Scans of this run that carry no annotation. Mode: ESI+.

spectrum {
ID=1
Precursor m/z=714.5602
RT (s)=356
#m/z | интенсивность (%)
703.574 | 100
666.485 | 44
184.073 | 36
573.489 | 28
542.495 | 22
714.556 | 13
704.580 | 5
}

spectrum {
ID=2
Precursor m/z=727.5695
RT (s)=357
#m/z | интенсивность (%)
727.562 | 100
668.485 | 23
544.497 | 13
667.484 | 6
542.489 | 4
543.496 | 4
184.071 | 2
725.563 | 1
666.438 | 1
725.228 | 1
}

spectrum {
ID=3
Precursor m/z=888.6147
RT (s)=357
#m/z | интенсивность (%)
830.567 | 100
628.538 | 14
888.614 | 10
184.073 | 10
}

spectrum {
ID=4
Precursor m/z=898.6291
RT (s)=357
#m/z | интенсивность (%)
704.577 | 100
184.073 | 20
703.572 | 17
}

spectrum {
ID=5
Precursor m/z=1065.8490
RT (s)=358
#m/z | интенсивность (%)
703.575 | 100
725.558 | 77
1065.848 | 29
666.483 | 16
184.072 | 15
}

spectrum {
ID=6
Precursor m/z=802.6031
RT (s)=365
#m/z | интенсивность (%)
744.554 | 100
184.074 | 15
743.463 | 12
619.469 | 12
}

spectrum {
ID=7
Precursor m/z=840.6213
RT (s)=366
#m/z | интенсивность (%)
782.569 | 100
840.620 | 19
184.074 | 12
}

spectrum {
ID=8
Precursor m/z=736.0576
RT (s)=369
#m/z | интенсивность (%)
736.064 | 100
184.073 | 35
528.519 | 20
186.079 | 11
529.504 | 10
676.544 | 9
185.075 | 9
476.303 | 8
552.529 | 6
706.517 | 6
708.451 | 5
700.437 | 5
521.514 | 3
475.817 | 3
520.505 | 2
185.088 | 2
732.554 | 2
520.523 | 2
}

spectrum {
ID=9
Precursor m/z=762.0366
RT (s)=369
#m/z | интенсивность (%)
703.572 | 100
762.040 | 78
184.074 | 58
568.501 | 12
621.486 | 11
704.522 | 7
502.338 | 6
704.572 | 6
703.531 | 6
444.228 | 4
186.079 | 4
704.548 | 4
692.478 | 4
}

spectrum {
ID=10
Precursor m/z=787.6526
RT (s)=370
#m/z | интенсивность (%)
729.589 | 100
184.073 | 30
727.567 | 17
711.571 | 3
754.542 | 3
185.077 | 3
}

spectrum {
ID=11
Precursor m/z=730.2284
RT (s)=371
#m/z | интенсивность (%)
184.073 | 100
185.075 | 10
712.592 | 5
727.576 | 4
125.000 | 3
}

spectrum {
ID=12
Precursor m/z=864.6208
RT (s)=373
#m/z | интенсивность (%)
806.567 | 100
864.622 | 12
184.074 | 11
}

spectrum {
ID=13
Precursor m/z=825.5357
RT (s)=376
#m/z | интенсивность (%)
825.547 | 100
806.573 | 43
767.574 | 34
184.074 | 26
550.329 | 12
807.573 | 8
478.327 | 8
623.511 | 7
808.555 | 6
766.533 | 5
661.421 | 4
623.482 | 3
496.338 | 2
185.074 | 2
627.526 | 2
626.511 | 2
808.604 | 1
}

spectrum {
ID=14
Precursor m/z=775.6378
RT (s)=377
#m/z | интенсивность (%)
717.589 | 100
775.634 | 36
184.074 | 36
758.571 | 29
}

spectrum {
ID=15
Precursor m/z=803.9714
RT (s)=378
#m/z | интенсивность (%)
782.567 | 100
783.571 | 94
184.074 | 91
758.569 | 62
745.476 | 28
621.485 | 28
784.574 | 26
185.075 | 6
759.570 | 5
}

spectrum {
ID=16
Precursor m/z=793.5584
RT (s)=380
#m/z | интенсивность (%)
184.073 | 100
758.568 | 55
782.569 | 42
759.571 | 25
780.547 | 16
760.570 | 14
783.573 | 12
185.077 | 11
761.585 | 9
745.476 | 9
760.599 | 7
496.347 | 7
478.325 | 7
785.581 | 5
575.501 | 4
502.331 | 4
526.331 | 4
621.486 | 4
}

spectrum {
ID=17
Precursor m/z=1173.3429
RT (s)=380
#m/z | интенсивность (%)
782.567 | 100
758.569 | 47
806.562 | 40
804.546 | 20
805.554 | 18
781.546 | 16
780.546 | 15
184.073 | 13
1173.334 | 12
759.570 | 11
783.554 | 7
783.581 | 7
830.563 | 6
807.563 | 5
780.512 | 5
829.548 | 4
721.475 | 4
}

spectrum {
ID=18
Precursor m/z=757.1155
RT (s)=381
#m/z | интенсивность (%)
184.073 | 100
185.076 | 12
732.530 | 5
502.329 | 4
534.506 | 3
}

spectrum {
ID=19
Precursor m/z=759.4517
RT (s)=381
#m/z | интенсивность (%)
184.073 | 100
185.076 | 35
757.133 | 20
125.000 | 10
184.963 | 7
497.343 | 5
86.098 | 4
184.850 | 4
576.503 | 3
}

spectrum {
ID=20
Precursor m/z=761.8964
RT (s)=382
#m/z | интенсивность (%)
184.074 | 100
185.077 | 49
186.078 | 37
187.081 | 6
759.128 | 5
125.000 | 3
}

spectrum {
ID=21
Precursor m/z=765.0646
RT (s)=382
#m/z | интенсивность (%)
624.505 | 100
623.502 | 91
579.534 | 17
580.537 | 16
}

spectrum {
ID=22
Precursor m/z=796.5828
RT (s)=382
#m/z | интенсивность (%)
796.577 | 100
184.072 | 16
737.451 | 13
784.587 | 1
782.570 | 1
613.480 | 1
575.496 | 1
613.457 | 1
784.556 | 1
185.074 | 1
162.955 | 1
}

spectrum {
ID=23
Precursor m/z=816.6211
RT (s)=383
#m/z | интенсивность (%)
758.568 | 100
184.074 | 15
816.621 | 13
}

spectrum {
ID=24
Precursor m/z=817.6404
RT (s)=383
#m/z | интенсивность (%)
759.572 | 100
184.074 | 14
758.569 | 9
}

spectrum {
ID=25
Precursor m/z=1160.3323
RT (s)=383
#m/z | интенсивность (%)
780.550 | 100
758.572 | 92
804.552 | 49
1160.329 | 45
782.570 | 32
781.556 | 27
759.575 | 23
184.072 | 11
808.583 | 10
597.493 | 8
721.488 | 6
770.557 | 6
745.479 | 6
768.578 | 4
780.611 | 3
746.574 | 3
}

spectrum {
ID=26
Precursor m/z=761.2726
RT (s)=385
#m/z | интенсивность (%)
184.074 | 100
185.077 | 41
186.078 | 27
125.000 | 4
759.133 | 4
187.081 | 3
}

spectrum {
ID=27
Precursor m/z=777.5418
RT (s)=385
#m/z | интенсивность (%)
777.544 | 100
502.330 | 12
478.329 | 10
575.506 | 5
649.423 | 4
758.568 | 3
605.548 | 3
184.075 | 3
579.536 | 2
737.453 | 2
760.584 | 2
759.565 | 2
637.430 | 1
649.911 | 1
664.266 | 1
758.600 | 1
490.309 | 1
478.258 | 1
}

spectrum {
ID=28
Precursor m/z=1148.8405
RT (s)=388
#m/z | интенсивность (%)
758.566 | 100
780.552 | 71
759.571 | 43
1148.838 | 39
781.552 | 31
184.073 | 15
746.569 | 15
808.591 | 8
747.571 | 7
782.554 | 6
784.576 | 6
721.471 | 5
760.571 | 4
}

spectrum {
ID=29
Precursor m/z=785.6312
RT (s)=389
#m/z | интенсивность (%)
184.074 | 100
185.077 | 44
783.065 | 17
125.001 | 8
86.098 | 4
523.359 | 3
}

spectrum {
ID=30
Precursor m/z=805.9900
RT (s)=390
#m/z | интенсивность (%)
184.074 | 100
785.586 | 85
784.582 | 68
747.572 | 44
786.590 | 23
623.500 | 19
747.491 | 18
758.565 | 6
759.568 | 6
185.077 | 5
601.520 | 5
}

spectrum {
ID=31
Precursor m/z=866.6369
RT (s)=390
#m/z | интенсивность (%)
808.583 | 100
866.636 | 16
184.074 | 11
}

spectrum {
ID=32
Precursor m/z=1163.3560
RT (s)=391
#m/z | интенсивность (%)
784.584 | 100
758.567 | 57
785.587 | 12
759.571 | 11
184.074 | 9
782.560 | 4
}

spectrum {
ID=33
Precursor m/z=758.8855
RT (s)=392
#m/z | интенсивность (%)
184.074 | 100
756.131 | 11
125.000 | 8
496.339 | 5
86.098 | 4
185.076 | 3
}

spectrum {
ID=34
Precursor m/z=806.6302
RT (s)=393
#m/z | интенсивность (%)
747.493 | 100
623.502 | 80
184.074 | 78
601.519 | 16
785.590 | 13
784.586 | 11
786.588 | 9
146.981 | 7
787.593 | 4
803.964 | 4
}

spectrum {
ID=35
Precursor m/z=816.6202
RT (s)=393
#m/z | интенсивность (%)
758.571 | 100
184.074 | 19
}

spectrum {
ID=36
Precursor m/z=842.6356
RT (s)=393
#m/z | интенсивность (%)
784.583 | 100
842.638 | 13
184.074 | 12
}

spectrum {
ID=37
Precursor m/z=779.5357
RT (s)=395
#m/z | интенсивность (%)
758.569 | 100
184.074 | 41
779.545 | 19
638.520 | 13
759.577 | 12
732.602 | 5
731.594 | 4
757.566 | 3
580.535 | 3
}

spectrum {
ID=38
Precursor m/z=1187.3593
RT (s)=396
#m/z | интенсивность (%)
784.583 | 100
806.562 | 82
1187.355 | 40
772.581 | 23
808.581 | 17
785.587 | 14
184.073 | 9
807.569 | 8
782.569 | 8
758.568 | 6
747.492 | 6
786.587 | 4
780.544 | 3
766.566 | 3
809.577 | 3
}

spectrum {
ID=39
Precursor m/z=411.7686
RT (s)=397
#m/z | интенсивность (%)
345.210 | 100
411.771 | 30
319.195 | 13
295.192 | 5
346.211 | 4
363.222 | 4
317.176 | 4
321.210 | 3
163.014 | 3
}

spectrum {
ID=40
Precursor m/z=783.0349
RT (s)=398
#m/z | интенсивность (%)
184.074 | 100
780.549 | 6
185.077 | 5
758.567 | 5
759.567 | 4
}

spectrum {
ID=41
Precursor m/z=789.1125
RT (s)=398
#m/z | интенсивность (%)
731.607 | 100
184.073 | 68
730.490 | 30
729.484 | 27
186.078 | 15
185.077 | 15
784.599 | 13
785.588 | 10
606.500 | 6
605.494 | 6
773.592 | 5
787.592 | 5
758.563 | 5
772.595 | 5
786.602 | 4
758.588 | 4
775.589 | 4
767.599 | 3
}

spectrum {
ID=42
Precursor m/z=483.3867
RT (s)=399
#m/z | интенсивность (%)
483.387 | 100
409.350 | 30
117.037 | 27
427.354 | 10
199.113 | 8
427.373 | 3
143.086 | 3
283.174 | 3
284.177 | 2
267.264 | 2
135.048 | 1
99.026 | 1
418.050 | 1
345.281 | 1
107.012 | 1
99.037 | 1
}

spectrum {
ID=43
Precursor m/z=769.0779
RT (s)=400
#m/z | интенсивность (%)
184.073 | 100
735.568 | 19
185.076 | 13
734.566 | 13
753.586 | 10
627.526 | 9
736.576 | 9
731.604 | 8
186.079 | 5
694.516 | 3
125.000 | 3
}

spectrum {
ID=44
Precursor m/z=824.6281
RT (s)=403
#m/z | интенсивность (%)
766.573 | 100
184.073 | 17
}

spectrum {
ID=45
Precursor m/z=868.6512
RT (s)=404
#m/z | интенсивность (%)
810.598 | 100
868.652 | 16
184.073 | 10
}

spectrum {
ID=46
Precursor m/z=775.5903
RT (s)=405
#m/z | интенсивность (%)
386.276 | 100
385.273 | 81
184.074 | 73
760.581 | 67
634.525 | 47
390.276 | 46
391.279 | 35
772.578 | 35
773.586 | 28
761.585 | 26
768.585 | 19
185.077 | 12
186.078 | 8
757.545 | 7
464.316 | 6
633.524 | 6
769.596 | 5
508.282 | 5
}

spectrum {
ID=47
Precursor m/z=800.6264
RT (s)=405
#m/z | интенсивность (%)
742.572 | 100
184.074 | 41
185.077 | 6
760.599 | 4
773.581 | 3
}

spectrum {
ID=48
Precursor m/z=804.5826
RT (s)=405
#m/z | интенсивность (%)
804.585 | 100
184.073 | 19
746.579 | 17
621.482 | 2
745.472 | 2
605.546 | 2
663.536 | 1
504.339 | 1
745.598 | 1
676.441 | 1
760.605 | 1
745.507 | 1
619.539 | 1
619.572 | 1
782.567 | 1
605.560 | 1
745.440 | 1
}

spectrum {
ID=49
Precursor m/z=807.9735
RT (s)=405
#m/z | интенсивность (%)
184.073 | 100
760.580 | 6
761.568 | 4
624.509 | 4
748.493 | 3
805.964 | 3
}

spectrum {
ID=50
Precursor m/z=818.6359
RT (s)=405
#m/z | интенсивность (%)
760.583 | 100
184.074 | 19
}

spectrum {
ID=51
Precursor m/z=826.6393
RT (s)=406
#m/z | интенсивность (%)
768.587 | 100
826.640 | 16
184.073 | 13
}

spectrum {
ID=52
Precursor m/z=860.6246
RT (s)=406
#m/z | интенсивность (%)
860.612 | 100
761.584 | 19
184.073 | 14
760.572 | 4
800.524 | 2
816.557 | 1
857.831 | 1
}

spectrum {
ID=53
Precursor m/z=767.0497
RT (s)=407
#m/z | интенсивность (%)
184.073 | 100
625.520 | 29
626.521 | 27
767.051 | 9
185.075 | 5
760.579 | 4
125.000 | 3
756.556 | 3
}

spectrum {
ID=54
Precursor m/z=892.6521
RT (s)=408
#m/z | интенсивность (%)
834.599 | 100
892.649 | 17
184.073 | 10
}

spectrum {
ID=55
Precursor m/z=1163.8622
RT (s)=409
#m/z | интенсивность (%)
760.583 | 100
1163.850 | 86
761.588 | 57
782.560 | 45
783.564 | 44
772.584 | 38
784.571 | 16
773.591 | 16
770.604 | 12
184.071 | 11
784.605 | 9
806.586 | 9
806.542 | 8
785.574 | 8
762.576 | 7
834.597 | 7
782.598 | 6
762.599 | 6
}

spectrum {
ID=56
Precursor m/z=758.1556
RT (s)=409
#m/z | интенсивность (%)
184.074 | 100
185.077 | 4
}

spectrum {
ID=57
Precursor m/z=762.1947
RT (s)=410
#m/z | интенсивность (%)
184.073 | 100
185.077 | 31
186.078 | 8
125.000 | 4
}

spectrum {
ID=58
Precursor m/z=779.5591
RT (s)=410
#m/z | интенсивность (%)
779.555 | 100
760.583 | 12
504.345 | 11
478.329 | 9
184.073 | 5
577.511 | 4
720.528 | 4
651.436 | 3
761.591 | 3
577.537 | 3
596.542 | 2
739.471 | 2
638.422 | 2
762.576 | 1
627.545 | 1
445.269 | 1
761.562 | 1
739.432 | 1
}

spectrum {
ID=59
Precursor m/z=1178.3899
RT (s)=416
#m/z | интенсивность (%)
786.596 | 100
810.599 | 92
760.581 | 86
787.600 | 15
184.073 | 14
811.598 | 12
761.589 | 9
1178.383 | 7
809.581 | 5
808.574 | 5
784.584 | 5
783.570 | 4
782.560 | 3
}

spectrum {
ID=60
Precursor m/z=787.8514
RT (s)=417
#m/z | интенсивность (%)
184.073 | 100
185.076 | 36
785.074 | 20
125.000 | 10
184.963 | 6
525.374 | 5
86.098 | 4
524.370 | 3
}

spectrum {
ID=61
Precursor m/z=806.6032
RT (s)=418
#m/z | интенсивность (%)
786.600 | 100
184.073 | 47
}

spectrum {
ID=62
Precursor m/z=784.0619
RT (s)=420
#m/z | интенсивность (%)
184.074 | 100
762.587 | 6
761.590 | 5
760.588 | 5
185.078 | 4
}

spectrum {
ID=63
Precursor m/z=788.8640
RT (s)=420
#m/z | интенсивность (%)
184.073 | 100
185.076 | 54
186.078 | 28
786.072 | 14
125.000 | 7
}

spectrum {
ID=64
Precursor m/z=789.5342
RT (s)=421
#m/z | интенсивность (%)
184.074 | 100
185.077 | 44
186.078 | 31
787.074 | 6
187.081 | 4
}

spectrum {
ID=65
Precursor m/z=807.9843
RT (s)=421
#m/z | интенсивность (%)
787.604 | 100
786.600 | 98
184.074 | 53
788.606 | 22
749.509 | 9
625.515 | 8
185.076 | 5
}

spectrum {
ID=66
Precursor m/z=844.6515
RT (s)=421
#m/z | интенсивность (%)
786.598 | 100
844.651 | 14
184.074 | 12
}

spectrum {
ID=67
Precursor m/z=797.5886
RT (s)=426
#m/z | интенсивность (%)
184.073 | 100
786.598 | 59
749.508 | 9
625.513 | 6
185.076 | 6
656.558 | 6
787.601 | 5
}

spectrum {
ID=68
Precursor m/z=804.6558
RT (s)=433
#m/z | интенсивность (%)
746.604 | 100
804.655 | 17
184.073 | 14
253.089 | 7
}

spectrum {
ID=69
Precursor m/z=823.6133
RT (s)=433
#m/z | интенсивность (%)
812.615 | 100
184.073 | 76
775.523 | 12
185.075 | 10
651.532 | 9
813.626 | 8
814.617 | 3
}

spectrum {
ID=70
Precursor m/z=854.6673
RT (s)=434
#m/z | интенсивность (%)
796.617 | 100
854.664 | 16
184.073 | 10
}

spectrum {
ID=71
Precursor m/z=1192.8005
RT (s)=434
#m/z | интенсивность (%)
1192.797 | 100
259.168 | 22
1063.639 | 14
1119.708 | 12
1007.579 | 9
1175.770 | 7
812.614 | 4
897.584 | 2
813.612 | 2
786.593 | 2
534.525 | 2
841.525 | 2
1045.637 | 2
1101.701 | 1
899.598 | 1
759.625 | 1
951.509 | 1
552.533 | 1
}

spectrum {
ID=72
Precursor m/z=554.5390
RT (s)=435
#m/z | интенсивность (%)
536.532 | 100
265.272 | 39
266.276 | 21
264.269 | 21
554.542 | 16
518.522 | 9
283.282 | 5
253.272 | 3
284.288 | 3
}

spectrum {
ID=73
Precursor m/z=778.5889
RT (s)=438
#m/z | интенсивность (%)
637.551 | 100
720.588 | 46
389.305 | 30
390.276 | 12
386.275 | 9
184.074 | 8
387.281 | 7
385.272 | 4
393.297 | 4
392.293 | 4
579.529 | 4
}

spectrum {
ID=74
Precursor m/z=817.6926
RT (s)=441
#m/z | интенсивность (%)
759.634 | 100
184.073 | 26
759.560 | 10
}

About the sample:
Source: Homo sapiens
Material: fasted plasma
Method: positive mode QTOF
Clinical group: bipolar disorder (type I)
Study: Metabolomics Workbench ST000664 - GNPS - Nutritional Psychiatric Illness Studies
